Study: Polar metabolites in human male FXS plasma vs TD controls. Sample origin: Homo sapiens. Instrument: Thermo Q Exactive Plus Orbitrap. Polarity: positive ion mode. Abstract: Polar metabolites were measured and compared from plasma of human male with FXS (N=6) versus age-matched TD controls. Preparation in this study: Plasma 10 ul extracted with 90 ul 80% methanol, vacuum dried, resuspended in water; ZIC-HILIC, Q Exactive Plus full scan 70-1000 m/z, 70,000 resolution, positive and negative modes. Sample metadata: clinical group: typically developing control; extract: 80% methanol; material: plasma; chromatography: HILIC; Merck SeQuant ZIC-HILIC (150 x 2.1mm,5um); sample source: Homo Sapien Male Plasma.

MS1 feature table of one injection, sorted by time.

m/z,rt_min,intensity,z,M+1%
547.219,1.90,2.2e5,-,-
209.153,1.90,2.0e5,-,-
482.383,1.90,1.9e5,-,-
501.393,1.90,1.9e5,-,-
533.383,1.90,1.8e5,-,-
89.730,1.90,1.8e5,-,-
293.211,1.90,1.5e5,-,-
151.112,1.90,1.5e5,-,-
497.420,1.90,1.5e5,-,-
510.415,1.90,1.3e5,-,-
792.553,1.90,1.2e5,-,-
399.250,1.92,4.9e5,-,-
86.950,1.92,4.9e5,-,-
87.287,1.92,3.8e5,-,-
226.180,1.92,3.8e5,-,-
221.153,1.92,3.6e5,-,-
447.346,1.92,3.4e5,-,-
244.190,1.92,2.9e5,-,-
463.341,1.92,2.8e5,-,-
90.178,1.92,2.4e5,-,-
171.101,1.92,1.9e5,-,-
437.325,1.92,1.9e5,-,-
439.341,1.92,1.8e5,-,-
475.378,1.92,1.8e5,-,-
526.410,1.92,1.6e5,-,-
501.283,1.92,1.6e5,-,-
86.728,1.92,1.5e5,-,-
153.127,1.92,1.5e5,-,-
499.268,1.92,1.4e5,-,-
473.362,1.92,1.3e5,-,-
820.582,1.92,1.3e5,-,-
508.399,1.92,1.3e5,-,-
87.173,1.92,1.2e5,-,-
155.106,1.92,1.1e5,-,-
351.179,1.92,1.1e5,-,-
746.567,1.95,5.0e5,1,46
584.262,1.95,3.9e5,-,-
87.511,1.95,3.7e5,-,-
531.350,1.95,3.4e5,-,-
293.191,1.95,3.4e5,-,-
84.620,1.95,3.2e5,-,-
491.372,1.95,3.2e5,-,-
421.316,1.95,3.1e5,-,-
770.566,1.95,3.0e5,-,-
798.596,1.95,2.9e5,-,-
706.537,1.95,2.7e5,1,51
769.556,1.95,2.5e5,-,-
300.198,1.95,2.2e5,-,-
790.573,1.95,1.9e5,-,-
189.640,1.95,1.8e5,-,-
831.571,1.95,1.8e5,-,-
239.164,1.95,1.7e5,-,-
336.227,1.95,1.5e5,-,-
84.061,1.95,1.4e5,-,-
518.311,1.95,1.4e5,-,-
137.096,1.95,1.4e5,-,-
487.399,1.95,1.3e5,-,-
704.521,1.95,1.2e5,-,-
424.363,1.95,1.1e5,-,-
480.367,1.95,1.0e5,-,-
195.640,1.95,1.0e5,-,-
455.372,1.95,9.7e4,-,-
246.152,1.97,5.3e5,-,-
665.245,1.97,3.9e5,-,-
119.086,1.97,3.5e5,-,-
797.586,1.97,3.3e5,-,-
774.596,1.97,3.2e5,1,45
121.101,1.97,2.4e5,-,-
113.060,1.97,1.8e5,-,-
353.195,1.97,1.7e5,-,-
449.348,1.97,1.6e5,-,-
329.232,1.97,1.5e5,-,-
498.378,1.97,1.4e5,-,-
600.467,1.97,1.2e5,-,-
678.505,1.97,1.2e5,-,-
507.366,1.97,8.8e4,-,-
383.217,1.97,8.5e4,-,-
746.603,2.00,4.2e5,1,48
123.117,2.00,2.6e5,-,-
460.269,2.00,2.4e5,-,-
838.628,2.00,2.3e5,-,-
778.536,2.00,2.2e5,-,-
805.555,2.00,2.0e5,-,-
269.226,2.00,1.7e5,-,-
135.080,2.00,1.6e5,-,-
125.096,2.00,1.6e5,-,-
369.169,2.00,1.6e5,-,-
139.112,2.00,1.5e5,-,-
281.101,2.00,1.5e5,-,-
718.575,2.00,1.2e5,-,-
169.122,2.00,9.0e4,-,-
536.402,2.00,8.9e4,-,-
267.122,2.02,4.7e5,-,-
121.065,2.02,4.1e5,-,-
159.065,2.02,3.9e5,-,-
745.592,2.02,3.0e5,-,-
209.059,2.02,2.2e5,-,-
416.315,2.02,2.2e5,-,-
772.618,2.02,1.8e5,-,-
195.138,2.02,1.8e5,-,-
